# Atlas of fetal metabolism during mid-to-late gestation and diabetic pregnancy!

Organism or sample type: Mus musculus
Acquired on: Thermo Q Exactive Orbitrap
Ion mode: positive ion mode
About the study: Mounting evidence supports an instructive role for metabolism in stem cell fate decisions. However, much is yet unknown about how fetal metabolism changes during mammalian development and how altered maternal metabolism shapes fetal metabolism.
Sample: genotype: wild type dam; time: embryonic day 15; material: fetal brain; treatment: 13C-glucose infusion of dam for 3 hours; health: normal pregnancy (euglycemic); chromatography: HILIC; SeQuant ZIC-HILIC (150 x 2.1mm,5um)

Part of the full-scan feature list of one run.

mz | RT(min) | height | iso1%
184.1691 | 23.20 | 2.0e4 | -
138.0659 | 23.20 | 1.9e4 | -
144.0805 | 23.20 | 1.7e4 | -
180.9811 | 23.20 | 1.7e4 | -
196.0123 | 23.20 | 1.6e4 | -
313.3200 | 23.20 | 1.5e4 | -
195.1125 | 23.20 | 1.3e4 | -
95.0607 | 23.20 | 1.3e4 | -
614.5695 | 23.20 | 1.2e4 | -
219.1486 | 23.20 | 1.1e4 | -
169.0014 | 23.20 | 1.1e4 | -
285.2889 | 23.20 | 1.0e4 | -
192.1013 | 23.20 | 9.9e3 | -
142.0261 | 23.20 | 8.3e3 | -
147.0549 | 23.20 | 7.9e3 | -
171.1200 | 23.20 | 7.8e3 | -
202.9630 | 23.20 | 6.6e3 | -
135.0801 | 23.20 | 6.4e3 | -
104.0989 | 23.20 | 6.3e3 | -
217.0813 | 23.20 | 6.3e3 | -
240.0472 | 23.20 | 5.9e3 | -
338.8827 | 23.20 | 5.3e3 | -
212.1733 | 23.26 | 3.2e4 | -
198.0547 | 23.26 | 8.9e3 | -
198.1273 | 23.26 | 5.6e3 | -
104.0426 | 23.38 | 3.8e3 | -
298.3456 | 23.57 | 6.7e3 | -
151.0320 | 23.57 | 5.5e3 | -
390.9624 | 23.57 | 4.9e3 | -
188.9476 | 23.57 | 4.1e3 | -
166.9656 | 23.57 | 3.6e3 | -
212.0638 | 23.63 | 1.3e4 | -
181.9965 | 23.63 | 9.1e3 | -
270.3143 | 23.63 | 7.2e3 | -
193.0014 | 23.68 | 7.3e4 | 7
214.2521 | 23.68 | 1.7e4 | -
213.1951 | 23.68 | 3.7e3 | -
242.2832 | 23.75 | 2.2e4 | -
210.0278 | 23.75 | 1.2e4 | -
170.9969 | 23.75 | 4.2e3 | -
495.9327 | 23.75 | 4.1e3 | -
183.9920 | 23.75 | 4.0e3 | -
371.0278 | 23.75 | 3.9e3 | -
223.1682 | 23.75 | 3.5e3 | -
178.9857 | 23.80 | 3.8e4 | -
200.9676 | 23.80 | 1.7e4 | -
171.1061 | 23.80 | 3.9e3 | -
196.9945 | 23.86 | 5.1e3 | -
212.0239 | 23.86 | 5.0e3 | -
207.0170 | 23.93 | 1.0e4 | -
194.9968 | 23.99 | 2.8e4 | -
216.9786 | 23.99 | 4.5e3 | -
209.0122 | 23.99 | 4.0e3 | -
244.2625 | 24.17 | 4.4e3 | -
513.9429 | 24.35 | 3.6e3 | -
154.9898 | 24.41 | 3.2e4 | -
196.0164 | 24.41 | 1.5e4 | -
347.1950 | 24.59 | 3.9e3 | -
194.1534 | 24.70 | 9.9e3 | -
380.3352 | 24.70 | 4.0e3 | -
242.1381 | 24.70 | 3.7e3 | -
171.1034 | 24.77 | 4.9e3 | -
194.1285 | 24.77 | 3.7e3 | -
230.1299 | 24.83 | 5.9e3 | -
184.0964 | 24.83 | 3.6e3 | -
177.0853 | 24.95 | 3.9e3 | -
327.1691 | 24.95 | 3.5e3 | -
171.0549 | 25.01 | 7.7e3 | -
171.1198 | 25.01 | 6.3e3 | -
258.2782 | 25.07 | 4.9e3 | -
269.2099 | 25.07 | 3.9e3 | -
122.0811 | 25.07 | 3.6e3 | -
171.1713 | 25.13 | 1.2e4 | -
167.0812 | 25.13 | 4.1e3 | -
254.1490 | 25.13 | 3.8e3 | -
190.1157 | 25.13 | 3.5e3 | -
361.2108 | 25.19 | 3.9e3 | -
460.0328 | 25.19 | 3.5e3 | -
154.9898 | 25.25 | 3.1e4 | -
409.2429 | 25.25 | 7.5e3 | -
247.2257 | 25.25 | 4.3e3 | -
287.2206 | 25.25 | 3.8e3 | -
215.1570 | 25.31 | 4.2e3 | -
230.2471 | 25.37 | 5.8e4 | 14
171.1199 | 25.37 | 7.6e3 | -
268.1895 | 25.37 | 4.1e3 | -
341.2168 | 25.43 | 4.7e3 | -
327.0765 | 25.43 | 4.6e3 | -
157.1333 | 25.43 | 4.2e3 | -
174.1484 | 25.43 | 3.8e3 | -
134.0806 | 25.43 | 3.8e3 | -
119.0855 | 25.43 | 3.7e3 | -
306.2988 | 25.43 | 3.6e3 | -
171.1041 | 25.49 | 5.7e3 | -
91.0545 | 25.49 | 5.2e3 | -
239.0407 | 25.49 | 4.4e3 | -
218.1097 | 25.49 | 4.1e3 | -
209.0596 | 25.49 | 4.1e3 | -
285.1795 | 25.49 | 3.7e3 | -
347.1949 | 25.49 | 3.5e3 | -
